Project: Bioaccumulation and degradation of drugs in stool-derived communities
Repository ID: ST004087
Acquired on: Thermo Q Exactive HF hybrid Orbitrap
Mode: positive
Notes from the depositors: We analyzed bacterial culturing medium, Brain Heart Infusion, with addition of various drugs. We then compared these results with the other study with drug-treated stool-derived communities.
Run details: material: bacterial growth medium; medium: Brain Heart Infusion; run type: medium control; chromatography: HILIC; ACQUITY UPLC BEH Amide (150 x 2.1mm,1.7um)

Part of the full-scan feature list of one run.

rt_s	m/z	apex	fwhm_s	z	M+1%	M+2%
26	413.9932	4.0e5	2	-	-	-
26	225.1485	3.8e5	3	-	-	-
26	182.9416	3.6e5	4	-	-	-
26	265.1645	3.6e5	2	-	-	-
26	185.9832	3.6e5	11	-	-	-
26	292.1755	3.3e5	2	-	-	-
26	505.7494	3.2e5	3	-	-	-
26	191.1280	3.2e5	2	-	-	-
26	113.0170	2.8e5	6	-	-	-
26	150.0550	2.8e5	2	-	-	-
26	272.1495	2.7e5	4	-	-	-
26	294.1911	2.5e5	2	-	-	-
26	124.0759	2.3e6	2	-	-	-
26	218.1387	7.8e5	3	-	-	-
26	179.0339	7.5e5	2	-	-	-
26	228.0075	7.3e5	11	-	-	-
26	268.0631	6.8e5	2	-	-	-
26	152.9949	3.7e5	8	-	-	-
26	230.0119	3.2e5	2	-	-	-
26	199.0006	3.0e5	10	-	-	-
26	400.8453	2.8e5	2	-	-	-
26	364.7979	2.7e5	3	-	-	-
26	197.1537	2.5e5	5	-	-	-
26	247.1541	2.2e5	2	-	-	-
26	155.9937	2.1e5	8	-	-	-
26	116.1072	1.9e5	5	-	-	-
26	157.0860	1.7e5	2	-	-	-
27	200.1645	1.5e6	2	-	-	-
27	135.1016	1.4e6	2	-	-	-
27	252.1443	1.1e6	2	-	-	-
27	188.9786	1.0e6	9	-	-	-
27	196.1181	7.9e5	2	-	-	-
27	197.1173	7.6e5	4	-	-	-
27	182.9761	7.5e5	5	-	-	-
27	268.2120	7.0e5	2	-	-	-
27	83.0608	6.6e5	32	-	-	-
27	179.0914	6.6e5	1	-	-	-
27	137.0598	6.0e5	7	-	-	-
27	407.8244	5.9e5	4	-	-	-
27	182.9776	5.5e5	3	-	-	-
27	181.0145	5.1e5	9	-	-	-
27	384.3472	5.0e5	10	-	-	-
27	123.0918	4.9e5	8	-	-	-
27	312.2018	4.7e5	2	-	-	-
27	318.7922	4.6e5	3	-	-	-
27	266.1598	4.3e5	2	-	-	-
27	182.0222	4.2e5	10	-	-	-
27	227.1642	4.0e5	5	-	-	-
27	258.1701	3.7e5	4	-	-	-
27	449.8142	3.4e5	4	-	-	-
27	409.8202	3.1e5	3	-	-	-
27	169.1224	3.0e5	7	-	-	-
27	366.7982	3.0e5	2	-	-	-
27	380.2283	2.9e5	2	-	-	-
27	183.1380	2.9e5	4	-	-	-
27	125.0904	2.8e5	10	-	-	-
27	336.2019	2.8e5	2	-	-	-
27	150.0913	2.7e5	6	-	-	-
27	357.8234	2.5e5	2	-	-	-
27	151.1118	2.4e5	4	-	-	-
27	118.1228	1.8e5	3	-	-	-
27	313.9289	1.8e5	3	-	-	-
27	223.1176	2.1e6	2	-	-	-
27	237.1333	2.0e6	3	-	-	-
27	193.0860	1.8e6	2	-	-	-
27	112.0182	1.5e6	15	-	-	-
27	155.1067	1.3e6	2	-	-	-
27	122.0714	8.6e5	2	-	-	-
27	249.1698	8.6e5	2	-	-	-
27	201.9910	7.9e5	4	-	-	-
27	186.1489	7.2e5	2	-	-	-
27	172.1333	5.7e5	6	-	-	-
27	180.0219	5.0e5	8	-	-	-
27	310.1858	4.8e5	2	-	-	-
27	268.1393	4.5e5	2	-	-	-
27	274.2014	4.4e5	4	-	-	-
27	111.5220	3.8e5	4	-	-	-
27	179.1067	3.5e5	5	-	-	-
27	172.9564	3.5e5	4	-	-	-
27	565.5667	3.4e5	10	-	-	-
27	232.1544	3.3e5	3	-	-	-
27	290.1600	3.2e5	2	-	-	-
27	147.9774	2.4e5	4	-	-	-
27	183.0096	2.3e5	3	-	-	-
27	187.1329	2.2e5	2	-	-	-
27	121.1013	2.1e5	5	-	-	-
27	133.1013	2.0e5	4	-	-	-
27	93.0702	1.8e5	2	-	-	-
28	228.1595	1.6e6	3	-	-	-
28	229.1435	1.1e6	3	-	-	-
28	179.1179	7.6e5	2	-	-	-
28	108.0559	7.0e5	2	-	-	-
28	237.1697	1.4e6	2	-	-	-
28	110.5221	1.3e6	9	-	-	-
28	204.1231	1.2e6	2	-	-	-
28	456.3170	6.4e5	2	-	-	-
28	193.1435	2.5e6	2	-	-	-
28	312.0431	2.2e6	2	-	-	-
28	197.0809	1.7e6	2	-	-	-
28	183.1016	1.5e6	5	-	-	-
28	328.1966	1.3e6	2	-	-	-
28	214.1437	1.2e6	2	-	-	-
28	199.0965	1.2e6	3	-	-	-
28	196.0850	1.1e6	2	-	-	-
28	210.1700	7.7e5	2	-	-	-
28	235.1541	6.7e5	2	-	-	-
28	181.0859	6.4e5	4	-	-	-
28	210.1334	5.8e5	2	-	-	-
28	165.0659	5.3e5	2	-	-	-
28	235.0965	4.6e5	5	-	-	-
28	308.2068	4.2e5	2	-	-	-
28	205.0172	3.9e5	10	-	-	-
28	117.0912	3.8e5	4	-	-	-
28	366.2488	3.6e5	2	-	-	-
28	283.1903	3.5e5	4	-	-	-
28	237.0757	3.5e5	3	-	-	-
28	221.1174	2.9e5	3	-	-	-
28	304.1754	2.5e5	2	-	-	-
28	137.0962	2.5e5	5	-	-	-
28	236.1493	2.0e5	3	-	-	-
28	274.1650	2.0e5	6	-	-	-
28	139.9959	1.9e5	9	-	-	-
29	169.1336	2.3e6	2	-	-	-
29	398.2750	1.9e6	2	-	-	-
29	268.1755	1.7e6	2	-	-	-
29	333.0533	1.4e6	2	-	-	-
29	151.0966	1.4e6	2	-	-	-
29	227.0914	1.2e6	3	-	-	-
29	139.0754	1.0e6	2	-	-	-
29	230.1024	8.8e5	2	-	-	-
29	190.1075	7.2e5	2	-	-	-
29	226.1650	5.4e5	2	-	-	-
29	165.0911	4.8e5	6	-	-	-
29	292.0269	4.7e5	2	-	-	-
29	192.1020	4.4e5	4	-	-	-
29	175.0966	4.3e5	5	-	-	-
29	221.0808	4.3e5	4	-	-	-
29	111.5222	2.8e5	2	-	-	-
29	156.1384	2.0e5	9	-	-	-
29	353.0002	2.3e6	2	-	-	-
29	259.1541	2.2e6	2	-	-	-
29	179.0703	2.0e6	2	-	-	-
29	365.9844	2.0e6	2	-	-	-
29	272.2221	2.0e6	2	-	-	-
29	236.9958	1.6e6	2	-	-	-
29	195.9692	1.6e6	2	-	-	-
29	178.0862	1.1e6	2	-	-	-
29	209.1383	1.0e6	2	-	-	-
29	209.0009	9.6e5	2	-	-	-
29	457.9041	8.7e5	2	-	-	-
29	352.2332	6.2e5	2	-	-	-
29	267.1707	4.9e5	3	-	-	-
29	317.1498	2.9e5	2	-	-	-
29	144.9508	1.9e5	3	-	-	-
30	209.0921	2.0e6	2	-	-	-
30	340.2331	1.9e6	2	-	-	-
30	270.1911	1.7e6	2	-	-	-
30	209.0809	1.4e6	2	-	-	-
30	218.1023	1.4e6	2	-	-	-
30	185.0809	1.4e6	2	-	-	-
30	211.1441	1.2e6	4	-	-	-
30	183.0652	1.1e6	2	-	-	-
30	202.1801	1.1e6	2	-	-	-
30	323.2065	1.0e6	2	-	-	-
30	215.1279	1.0e6	3	-	-	-
30	213.1486	9.0e5	4	-	-	-
30	129.0548	7.6e5	2	-	-	-
30	398.9943	7.3e5	2	-	-	-
30	167.0703	7.2e5	3	-	-	-
30	123.0806	5.6e5	6	-	-	-
30	321.1908	2.1e6	2	-	-	-
30	155.0703	1.9e6	2	-	-	-
30	170.0812	1.6e6	4	-	-	-
30	169.0860	1.5e6	4	-	-	-
30	253.1547	1.1e6	4	-	-	-
30	303.1801	1.1e6	2	-	-	-
30	297.0750	1.1e6	2	-	-	-
30	258.2066	9.8e5	2	-	-	-
30	318.1337	8.2e5	4	-	-	-
30	342.2124	8.1e5	2	-	-	-
30	223.1540	7.1e5	2	-	-	-
30	303.1339	5.7e5	3	-	-	-
30	314.2170	4.6e5	2	-	-	-
30	146.1176	4.3e5	4	-	-	-
30	266.1235	4.1e5	2	-	-	-
30	151.0866	2.5e6	2	-	-	-
30	280.1754	1.6e6	2	-	-	-
30	263.1489	1.6e6	2	-	-	-
30	308.9626	1.1e6	2	-	-	-
30	231.0433	1.1e6	2	-	-	-
30	232.1182	7.0e5	5	-	-	-
30	251.0114	6.0e5	2	-	-	-
30	209.9847	6.0e5	2	-	-	-
30	295.1541	5.6e5	3	-	-	-
30	272.0329	5.6e5	2	-	-	-
30	273.1234	4.0e5	2	-	-	-
31	203.1278	1.3e6	2	-	-	-
31	201.1122	1.2e6	3	-	-	-
31	289.1645	8.5e5	2	-	-	-
31	231.1593	8.3e5	3	-	-	-
